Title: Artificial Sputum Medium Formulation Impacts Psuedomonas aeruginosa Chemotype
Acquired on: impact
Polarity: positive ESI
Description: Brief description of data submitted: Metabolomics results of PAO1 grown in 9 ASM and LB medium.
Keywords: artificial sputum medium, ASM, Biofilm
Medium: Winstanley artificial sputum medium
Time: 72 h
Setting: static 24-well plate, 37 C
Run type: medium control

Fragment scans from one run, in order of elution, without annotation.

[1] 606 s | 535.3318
498.2814=129  497.2779=872  495.2623=22  476.3002=37  475.2980=88  441.2183=124  421.2458=29  420.2394=104  419.2348=271  365.1800=47  364.1769=164  363.1722=1000  309.1201=38  308.1154=44  307.1085=332  282.2789=114  252.0498=24  251.0471=166

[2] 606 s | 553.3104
551.6326=531  551.3680=22  550.6295=106  511.3044=39  497.2819=38  476.3060=53  475.2988=64  421.2433=22  420.2404=36  419.2347=323  364.1770=201  363.8357=20  363.1721=1000  308.1165=89  307.1095=417  299.3533=27  260.1647=35  251.0458=215  175.1518=26  80.0497=46

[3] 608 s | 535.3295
533.3636=28  498.2840=127  497.2787=766  495.2629=21  476.3003=24  475.2975=62  442.2258=25  441.2179=132  420.2375=99  419.2350=290  365.1818=31  364.1770=108  363.1714=1000  325.1237=22  308.1140=70  307.1102=383  299.3037=35  283.2787=31  282.2817=49  281.2959=22  251.0462=196

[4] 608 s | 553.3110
551.6328=746  551.3497=33  550.6292=83  475.2958=129  472.3631=27  425.3273=27  420.2411=88  419.2352=398  365.1809=57  364.1759=277  363.1718=1000  326.3424=27  313.1623=25  309.1154=41  308.1106=104  307.1110=487  299.3554=60  298.3505=26  295.1017=28  292.0480=28  286.1783=36  286.1113=26  252.0520=44  251.0463=260  167.1812=26  132.0992=27  111.1186=32  74.0958=25

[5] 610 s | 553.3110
553.3069=54  551.6333=918  551.3928=37  551.3432=46  550.6318=100  510.3215=154  497.2815=40  494.3789=30  476.3089=39  475.2975=124  420.2374=91  419.2350=459  371.2395=30  365.1826=38  364.1750=208  363.1723=1000  308.1122=78  307.1089=433  299.3517=27  298.3446=27  283.3004=29  270.1881=31  269.1745=37  254.1060=33  254.0857=48  252.0546=29  251.0481=200  109.1047=32

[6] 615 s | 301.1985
301.1998=1000  255.1503=80  243.1103=77  194.0354=53  161.0967=54  160.1687=64  131.0826=50  111.0423=52

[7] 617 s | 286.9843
285.1693=215  240.1785=119  213.1120=98  210.0809=389  204.1057=114  203.0882=124  202.0856=171  201.0769=244  200.0711=153  198.0903=199  190.0798=155  188.0718=210  186.0543=1000  176.0679=586  175.0623=899  174.0543=316  172.0677=98  159.0713=212  158.0598=111  147.0726=127  146.0594=290  144.0847=137  93.0685=130

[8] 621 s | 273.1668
273.1695=1000  257.2728=46  255.1736=52  233.0633=63  159.0757=69  135.0833=46  123.0783=105  121.1030=57

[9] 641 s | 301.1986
301.1997=1000  258.1522=69  197.1174=61  179.0596=64  176.0659=60  159.1154=113  155.1086=57  137.1351=52  115.0763=57  107.0850=61

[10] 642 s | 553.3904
553.3926=686  551.6331=197  551.3550=42  550.6332=31  478.0188=22  419.2332=55  364.1816=22  363.1732=64  338.1702=35  316.1812=26  315.1801=57  314.1833=165  313.3682=21  313.1806=1000  312.1785=25  307.1074=28  299.3054=23  284.2687=21  264.2612=23  264.2112=30  263.1954=72  207.2099=25  169.1331=25  155.1182=28  123.0759=22  94.0662=30

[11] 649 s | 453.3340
451.2566=44  414.0840=43  407.2440=42  245.1613=45  243.1587=42  215.1482=42  210.1500=47  206.0489=44  198.1871=53  188.0426=164  187.0359=1000  177.0864=61  156.1373=52  149.0976=69  121.0613=47

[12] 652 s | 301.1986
301.1990=1000  200.0704=58  195.1397=51  187.1543=52  117.0692=50

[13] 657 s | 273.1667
273.1694=1000  232.0655=99  226.1594=65  175.0622=61  172.0755=100  159.0705=100  132.0846=50  131.1474=64

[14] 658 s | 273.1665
273.1674=1000  257.9598=55  230.0447=68  215.1226=54  175.0619=113  160.0748=53  149.0878=58  148.0897=48

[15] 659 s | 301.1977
301.1973=1000  299.3543=62  283.1838=41  275.1093=41  270.1830=49  251.1731=69  190.0991=47  181.0493=41  157.0495=49  114.0890=45

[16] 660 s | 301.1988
301.1989=1000  299.3546=59  299.2155=70  240.2317=59  201.0380=50  184.9617=47  169.0716=79  159.1243=44  150.0544=43  146.0623=94

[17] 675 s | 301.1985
301.1990=1000  259.0533=54  255.1575=95  240.2284=68  228.1048=64  159.1179=69  117.0691=79  97.0670=55  83.0487=61

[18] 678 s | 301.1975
301.1995=1000  261.1022=47  255.1580=71  198.0311=58

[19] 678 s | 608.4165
608.4208=1000  606.8913=19  606.4293=20  562.9189=21  561.9110=31  547.8962=48  545.9073=49  544.9152=31  543.9063=78  530.8964=27  530.5462=21  529.8901=89  527.8958=82  526.8971=107  525.8993=267  524.8912=35  523.8974=29  383.2743=21  356.9022=21  343.9382=26  318.9199=30  303.1495=22  300.9077=35  225.0361=21  209.0787=25  194.8864=21  157.0497=21  137.0538=20

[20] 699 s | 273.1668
273.1680=1000  234.0569=55  232.0605=179  144.9933=111  144.9380=74

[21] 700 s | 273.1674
273.1678=1000  257.1467=64  232.0625=141  232.0216=70  213.2496=57  159.0670=55  144.9940=70

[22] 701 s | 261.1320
261.1349=111  190.0840=81  176.0688=297  175.0633=1000  149.1131=70  147.0706=143  146.0607=86

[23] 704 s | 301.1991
301.2003=1000  255.1561=87  240.2341=97  212.2390=50  159.1155=70  153.1346=51  142.1599=71

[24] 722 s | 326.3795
326.3797=1000  252.1255=21  187.2270=25  186.2224=153  163.0329=28  98.9848=22  57.0718=34

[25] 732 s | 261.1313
261.1303=684  243.1098=178  178.0891=162  176.0677=154  175.0621=1000  131.0660=206  105.0336=202  80.9458=166

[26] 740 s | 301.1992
301.1985=1000  255.1811=76  244.1689=113  243.1147=60  240.2368=109  217.1037=53  186.1279=53  179.1096=62  167.0082=59  118.0729=76  117.0709=106

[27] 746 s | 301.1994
301.1978=1000  299.3527=62  262.1113=57  240.2323=59  183.1723=55  159.1205=93  158.0976=95  157.0875=55  127.0372=60  90.9923=62

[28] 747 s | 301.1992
301.1979=1000  240.2325=77  209.1155=42  186.2271=64  159.1162=123  144.9629=47  131.0877=42  102.0894=43  71.0860=46

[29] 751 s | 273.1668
273.1670=1000  233.0686=51  232.0626=716  217.0998=46  217.0810=64  204.1734=46  144.9931=56  123.0775=61  105.9965=50

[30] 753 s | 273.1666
273.1670=1000  271.1901=62  234.0662=66  232.0603=984  212.0280=64  163.1346=49  160.0705=79  149.0705=52  144.9917=237  129.0513=75  105.9960=53  104.9918=53  88.0751=94

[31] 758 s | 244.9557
186.9990=58  186.9642=77  184.8917=125  184.2065=63  162.9054=58  162.0526=53  124.0868=121  104.9929=606  100.0769=66  82.9465=155  80.9484=1000

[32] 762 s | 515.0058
270.0012=34  268.9970=516  187.9975=52  186.9942=1000  104.9915=538

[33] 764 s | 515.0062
270.0013=46  268.9973=484  187.9972=41  186.9943=1000  104.9915=660

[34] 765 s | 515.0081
270.0014=43  268.9985=495  210.0509=21  187.9990=40  186.9951=1000  104.9921=669

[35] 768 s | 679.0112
434.0091=22  433.0027=96  351.0011=66  271.0032=28  270.0024=52  268.9973=1000  186.9947=500  104.9916=117

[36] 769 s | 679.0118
434.0085=28  433.0024=126  351.0019=30  271.0010=26  270.0034=53  268.9969=1000  228.9836=27  186.9946=570  104.9915=176
